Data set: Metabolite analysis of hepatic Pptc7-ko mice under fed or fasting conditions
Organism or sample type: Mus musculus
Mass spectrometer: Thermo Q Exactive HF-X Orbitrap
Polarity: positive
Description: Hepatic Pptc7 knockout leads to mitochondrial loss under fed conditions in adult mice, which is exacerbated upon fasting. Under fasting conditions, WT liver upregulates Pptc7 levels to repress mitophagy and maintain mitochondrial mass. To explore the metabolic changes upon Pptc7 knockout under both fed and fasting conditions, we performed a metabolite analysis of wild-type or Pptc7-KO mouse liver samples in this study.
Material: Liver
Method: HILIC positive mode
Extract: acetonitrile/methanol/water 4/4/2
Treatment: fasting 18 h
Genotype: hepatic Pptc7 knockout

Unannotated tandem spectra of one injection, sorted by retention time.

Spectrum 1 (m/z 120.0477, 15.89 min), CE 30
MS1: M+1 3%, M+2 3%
n;m/z;RelativeIntensity
1;120.0478;1000
2;96.0116;276
3;96.9956;48
4;102.0374;41
5;78.0011;18
6;100.0217;18
7;78.9851;13
8;102.0916;10
9;118.0320;7
10;110.0603;6

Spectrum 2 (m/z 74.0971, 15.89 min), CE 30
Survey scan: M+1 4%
n;m/z;RelativeIntensity
1;74.0971;1000
2;56.0502;115
3;57.0342;61
4;57.0455;18

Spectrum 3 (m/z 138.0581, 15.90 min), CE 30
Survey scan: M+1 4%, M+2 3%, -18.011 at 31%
n;m/z;RelativeIntensity
1;120.0478;1000
2;96.9957;332
3;96.0117;73
4;78.9852;72
5;120.0114;69
6;138.0551;50
7;121.1015;33
8;115.0061;22

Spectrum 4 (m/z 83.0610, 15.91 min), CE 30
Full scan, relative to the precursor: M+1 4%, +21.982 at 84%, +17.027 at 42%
n;m/z;RelativeIntensity
1;83.0610;1000
2;56.0502;52
3;55.0550;5

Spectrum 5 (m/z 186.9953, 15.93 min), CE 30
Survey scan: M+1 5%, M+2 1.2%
n;m/z;RelativeIntensity
1;104.9927;1000

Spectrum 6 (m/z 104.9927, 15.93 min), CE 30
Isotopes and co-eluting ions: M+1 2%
n;m/z;RelativeIntensity
1;60.0816;1000
2;61.0848;935
3;74.1090;734

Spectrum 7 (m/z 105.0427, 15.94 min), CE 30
n;m/z;RelativeIntensity
1;61.0849;1000
2;60.0814;656
3;58.9815;493

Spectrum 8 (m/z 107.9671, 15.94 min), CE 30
n;m/z;RelativeIntensity
1;81.0453;1000
2;80.0498;133

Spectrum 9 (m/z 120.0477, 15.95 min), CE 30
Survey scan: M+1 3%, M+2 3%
n;m/z;RelativeIntensity
1;120.0478;1000
2;96.0117;278
3;96.9956;48
4;102.0374;41
5;78.0011;20
6;100.0218;15
7;78.9852;11
8;102.0918;9
9;110.0603;8
10;92.0500;7

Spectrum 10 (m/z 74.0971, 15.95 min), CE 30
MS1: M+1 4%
n;m/z;RelativeIntensity
1;74.0971;1000
2;56.0502;122
3;57.0342;58
4;57.0455;15

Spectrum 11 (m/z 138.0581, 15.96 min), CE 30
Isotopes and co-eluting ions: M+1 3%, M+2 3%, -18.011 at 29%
n;m/z;RelativeIntensity
1;120.0478;1000
2;96.9956;315
3;96.0117;84
4;78.9852;82
5;120.0114;80
6;138.0551;39
7;121.1014;22

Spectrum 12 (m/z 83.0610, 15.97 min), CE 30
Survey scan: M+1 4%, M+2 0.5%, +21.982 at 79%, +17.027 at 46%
n;m/z;RelativeIntensity
1;83.0610;1000
2;56.0502;52
3;55.0297;6
